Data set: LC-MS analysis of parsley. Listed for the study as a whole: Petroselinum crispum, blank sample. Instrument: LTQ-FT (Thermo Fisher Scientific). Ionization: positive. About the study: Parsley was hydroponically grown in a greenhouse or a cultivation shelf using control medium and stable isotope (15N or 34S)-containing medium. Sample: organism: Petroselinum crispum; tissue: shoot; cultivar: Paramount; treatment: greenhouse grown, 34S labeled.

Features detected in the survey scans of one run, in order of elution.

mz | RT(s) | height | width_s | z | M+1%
353.2688 | 4939 | 4.4e4 | 22 | 1 | 23
204.1015 | 4939 | 4.3e4 | 20 | 1 | 16
327.2716 | 4939 | 3.1e4 | 42 | 1 | 22
784.4317 | 4939 | 3.1e4 | 38 | - | -
526.2276 | 4939 | 3.0e4 | 21 | - | -
517.1863 | 4942 | 6.0e4 | 18 | 1 | 32
193.0851 | 4942 | 2.6e4 | 9 | 1 | 22
581.6176 | 4942 | 2.5e4 | 11 | - | -
786.4271 | 4944 | 6.0e4 | 38 | 1 | 42
1136.3273 | 4944 | 2.3e4 | 22 | - | -
782.5419 | 4946 | 1.1e5 | 50 | 1 | 63
1094.8582 | 4946 | 3.3e4 | 31 | 1 | 91
1135.9934 | 4946 | 3.3e4 | 27 | - | -
650.0132 | 4946 | 2.4e4 | 10 | - | -
526.2047 | 4946 | 2.4e4 | 13 | - | -
581.5956 | 4952 | 2.6e4 | 13 | - | -
526.2120 | 4952 | 2.4e4 | 16 | - | -
819.5105 | 4953 | 3.8e4 | 64 | - | -
246.1854 | 4953 | 3.5e4 | 17 | 1 | 23
650.0278 | 4953 | 2.8e4 | 43 | - | -
376.2880 | 4957 | 2.3e4 | 54 | - | -
730.4388 | 4970 | 2.4e4 | 25 | 1 | 35
356.2302 | 4980 | 3.0e4 | 6 | - | -
271.0966 | 4982 | 3.3e4 | 28 | 1 | 19
455.2410 | 4984 | 5.6e4 | 26 | 1 | 27
471.2149 | 4986 | 5.0e4 | 26 | 1 | 28
1215.8291 | 4986 | 3.7e4 | 26 | 1 | 44
882.5390 | 4986 | 2.8e4 | 20 | 1 | 65
581.6325 | 4986 | 2.4e4 | 14 | - | -
433.2508 | 4988 | 2.7e4 | 26 | 1 | 32
1214.8248 | 4994 | 4.5e4 | 27 | - | -
411.1936 | 4996 | 1.1e5 | 23 | 1 | 22
762.4956 | 4996 | 1.1e5 | 17 | 1 | 52
526.2323 | 4996 | 4.0e4 | 12 | - | -
650.0466 | 4996 | 3.5e4 | 11 | - | -
613.9416 | 4996 | 3.3e4 | 24 | - | -
552.5415 | 4996 | 2.4e4 | 11 | - | -
667.5131 | 4996 | 2.3e4 | 23 | 1 | 38
387.2169 | 4998 | 8.7e4 | 25 | 1 | 24
223.0966 | 4998 | 4.5e4 | 21 | - | -
427.2095 | 4998 | 4.1e4 | 16 | 1 | 31
526.2424 | 4998 | 3.6e4 | 39 | - | -
353.2115 | 4998 | 3.2e4 | 27 | 1 | 27
404.2799 | 4998 | 2.9e4 | 18 | 1 | 33
443.1836 | 4998 | 2.6e4 | 23 | 1 | 25
586.3122 | 4998 | 2.3e4 | 19 | 2 | 87
613.9293 | 5000 | 3.0e4 | 17 | - | -
355.2213 | 5000 | 2.9e4 | 21 | - | -
690.6726 | 5000 | 2.8e4 | 28 | - | -
480.4703 | 5000 | 2.7e4 | 7 | - | -
422.2542 | 5001 | 4.9e4 | 23 | 1 | 27
886.5468 | 5001 | 2.9e4 | 16 | 1 | 40
287.2120 | 5001 | 2.7e4 | 19 | 1 | 16
581.6065 | 5001 | 2.6e4 | 7 | - | -
418.2958 | 5001 | 2.6e4 | 28 | 1 | 31
526.2146 | 5001 | 2.4e4 | 9 | - | -
427.2097 | 5003 | 3.3e4 | 11 | - | -
404.2800 | 5005 | 2.4e4 | 13 | - | -
393.2041 | 5007 | 2.8e4 | 31 | - | -
480.4802 | 5007 | 2.6e4 | 13 | - | -
526.2284 | 5008 | 2.3e4 | 9 | - | -
581.6391 | 5012 | 2.3e4 | 10 | - | -
907.5807 | 5014 | 8.8e4 | 18 | 1 | 44
1235.8593 | 5014 | 7.4e4 | 25 | 1 | 78
433.2588 | 5037 | 1.1e5 | 25 | 1 | 23
213.1483 | 5044 | 2.8e4 | 28 | - | -
213.1487 | 5052 | 4.3e4 | 19 | 1 | 16
357.2427 | 5065 | 4.4e4 | 19 | 1 | 23
679.4064 | 5085 | 7.0e4 | 19 | 1 | 37
517.3531 | 5085 | 6.5e4 | 19 | 1 | 30
661.3961 | 5085 | 2.8e4 | 20 | 1 | 44
814.5328 | 5136 | 3.5e4 | 26 | 1 | 41
480.3090 | 5147 | 5.4e4 | 39 | 1 | 24
746.4702 | 5164 | 2.3e4 | 27 | 1 | 40
207.1016 | 5168 | 6.2e4 | 19 | 1 | 9
207.1010 | 5168 | 2.7e4 | 17 | 1 | 21
534.3640 | 5174 | 9.6e4 | 22 | 1 | 28
355.2844 | 5176 | 2.4e4 | 22 | 1 | 24
499.3269 | 5178 | 3.1e4 | 20 | 1 | 34
658.4088 | 5178 | 3.0e4 | 22 | 1 | 35
207.1017 | 5180 | 3.1e4 | 14 | - | -
522.2833 | 5186 | 3.9e4 | 42 | - | -
700.4278 | 5190 | 2.4e4 | 30 | 1 | 45
618.2340 | 5192 | 6.0e4 | 20 | 1 | 39
318.1337 | 5192 | 4.7e4 | 22 | 1 | 23
233.0446 | 5192 | 3.8e4 | 24 | 1 | 11
991.6747 | 5225 | 1.2e5 | 24 | 1 | 50
496.3509 | 5225 | 2.3e4 | 22 | 1 | 18
1278.9089 | 5229 | 6.1e4 | 33 | 1 | 38
581.6379 | 5232 | 2.5e4 | 28 | - | -
650.0615 | 5232 | 2.2e4 | 10 | - | -
1277.9052 | 5234 | 7.7e4 | 35 | - | -
526.2452 | 5234 | 2.5e4 | 30 | - | -
526.2270 | 5236 | 2.3e4 | 9 | - | -
203.0330 | 5239 | 3.2e4 | 16 | - | -
581.6199 | 5239 | 2.4e4 | 14 | - | -
203.0334 | 5241 | 8.9e4 | 31 | - | -
581.6069 | 5241 | 3.1e4 | 9 | - | -
526.2178 | 5241 | 2.8e4 | 9 | - | -
650.0284 | 5241 | 2.6e4 | 9 | - | -
613.9173 | 5241 | 2.3e4 | 9 | - | -
613.9323 | 5243 | 2.4e4 | 27 | - | -
526.2346 | 5245 | 2.9e4 | 11 | - | -
581.6261 | 5245 | 2.9e4 | 10 | - | -
203.0340 | 5247 | 1.0e5 | 19 | 1 | 10
541.1862 | 5247 | 6.3e4 | 21 | 1 | 28
271.0997 | 5247 | 2.5e4 | 25 | - | -
613.9433 | 5247 | 2.3e4 | 31 | - | -
581.5981 | 5251 | 2.7e4 | 11 | - | -
613.9076 | 5251 | 2.3e4 | 13 | - | -
271.0927 | 5252 | 3.6e4 | 17 | 1 | 14
581.6057 | 5252 | 3.2e4 | 19 | - | -
526.2119 | 5252 | 3.1e4 | 13 | - | -
650.0219 | 5252 | 2.9e4 | 8 | - | -
613.9142 | 5252 | 2.7e4 | 19 | - | -
534.3641 | 5252 | 2.7e4 | 21 | 1 | 25
690.6498 | 5252 | 2.3e4 | 13 | - | -
480.4554 | 5252 | 2.3e4 | 17 | - | -
485.3418 | 5260 | 3.1e4 | 16 | 1 | 38
526.2187 | 5260 | 2.5e4 | 19 | - | -
284.2010 | 5262 | 6.0e4 | 23 | 1 | 23
578.3214 | 5273 | 3.9e4 | 23 | 1 | 18
522.3560 | 5275 | 7.7e4 | 30 | 1 | 26
546.3198 | 5279 | 2.9e4 | 26 | 1 | 32
712.4281 | 5294 | 3.0e4 | 22 | 1 | 41
357.2426 | 5307 | 9.2e4 | 19 | 1 | 20
534.2951 | 5307 | 8.2e4 | 21 | 1 | 15
436.2334 | 5311 | 4.8e4 | 22 | 1 | 22
401.1963 | 5311 | 2.7e4 | 19 | 1 | 23
419.2069 | 5313 | 3.3e4 | 22 | 1 | 25
490.2688 | 5351 | 6.4e4 | 22 | 1 | 15
716.4593 | 5353 | 2.6e4 | 22 | 1 | 43
658.4174 | 5361 | 6.2e4 | 24 | 1 | 37
623.3801 | 5361 | 2.2e4 | 26 | 1 | 42
446.2426 | 5401 | 3.1e4 | 22 | 1 | 17
817.5148 | 5403 | 2.3e4 | 449 | - | -
327.2716 | 5431 | 2.8e4 | 201 | - | -
235.1694 | 5451 | 4.8e4 | 26 | 1 | 17
373.1779 | 5453 | 3.1e4 | 24 | 1 | 23
357.2038 | 5455 | 2.7e4 | 24 | 1 | 26
819.5103 | 5466 | 4.1e4 | 494 | - | -
691.4067 | 5470 | 5.9e4 | 22 | 1 | 39
529.3532 | 5470 | 4.8e4 | 18 | 1 | 29
747.3736 | 5470 | 2.3e4 | 22 | 1 | 42
634.4090 | 5472 | 3.4e4 | 26 | 1 | 31
742.4756 | 5490 | 4.1e4 | 20 | 1 | 34
601.4262 | 5503 | 6.6e4 | 19 | 1 | 41
618.4288 | 5503 | 6.6e4 | 26 | 1 | 37
583.4155 | 5503 | 4.5e4 | 19 | 1 | 42
853.4963 | 5520 | 8.1e4 | 45 | 1 | 41
691.4430 | 5520 | 3.5e4 | 52 | 1 | 37
742.4755 | 5529 | 3.1e4 | 24 | 1 | 42
264.2324 | 5536 | 4.8e4 | 29 | 1 | 21
834.5414 | 5598 | 4.9e4 | 408 | - | -
752.3858 | 5611 | 2.8e4 | 22 | 1 | 38
836.5369 | 5626 | 9.9e4 | 382 | - | -
398.1966 | 5633 | 3.4e4 | 22 | 1 | 25
838.4964 | 5633 | 2.9e4 | 18 | 1 | 47
583.4155 | 5644 | 4.1e4 | 22 | 1 | 35
327.2716 | 5644 | 2.7e4 | 240 | - | -
601.4263 | 5644 | 2.7e4 | 27 | 1 | 39
618.4290 | 5646 | 5.1e4 | 29 | 1 | 41
635.4316 | 5646 | 5.0e4 | 51 | 1 | 42
730.4756 | 5649 | 2.5e4 | 31 | 1 | 43
617.4209 | 5660 | 6.1e4 | 49 | - | -
837.5407 | 5664 | 4.3e4 | 397 | - | -
264.2323 | 5664 | 3.1e4 | 11 | 1 | 19
279.1592 | 5671 | 4.9e4 | 26 | - | -
468.2386 | 5673 | 2.9e4 | 24 | 1 | 29
421.2014 | 5684 | 3.0e4 | 27 | 1 | 32
796.5226 | 5700 | 2.3e4 | 22 | 1 | 44
665.4187 | 5708 | 2.5e4 | 39 | - | -
704.4384 | 5713 | 2.6e4 | 34 | 1 | 34
716.4598 | 5715 | 2.4e4 | 46 | 1 | 45
703.4043 | 5717 | 1.2e5 | 43 | 1 | 34
698.4259 | 5717 | 5.2e4 | 48 | 1 | 53
1378.8689 | 5717 | 2.5e4 | 32 | 1 | 77
502.3618 | 5723 | 4.5e4 | 32 | - | -
617.4211 | 5732 | 5.7e4 | 100 | 1 | 40
482.3249 | 5738 | 2.4e4 | 26 | 1 | 23
327.2717 | 5747 | 2.5e4 | 227 | 1 | 18
693.4220 | 5753 | 1.1e5 | 20 | 1 | 37
531.3688 | 5753 | 3.9e4 | 20 | 1 | 29
394.2074 | 5753 | 3.5e4 | 26 | 1 | 16
675.4117 | 5753 | 3.2e4 | 20 | 1 | 33
402.2644 | 5756 | 3.1e4 | 28 | 1 | 22
731.3786 | 5756 | 2.4e4 | 24 | 1 | 38
416.2800 | 5756 | 2.4e4 | 26 | - | -
763.4194 | 5758 | 5.0e4 | 24 | 1 | 51
601.4264 | 5758 | 2.4e4 | 28 | 1 | 43
409.1779 | 5760 | 6.0e4 | 26 | 1 | 21
583.4156 | 5760 | 2.7e4 | 22 | 1 | 39
618.4282 | 5762 | 2.9e4 | 28 | 1 | 46
890.5507 | 5799 | 2.2e4 | 44 | 1 | 42
478.3171 | 5804 | 2.4e4 | 24 | 1 | 23
796.5223 | 5813 | 2.7e4 | 22 | 1 | 48
754.4755 | 5835 | 7.3e4 | 42 | 1 | 40
782.4592 | 5857 | 7.4e4 | 22 | 1 | 34
473.3632 | 5857 | 4.7e4 | 22 | 1 | 31
864.5280 | 5865 | 2.9e4 | 22 | 1 | 53
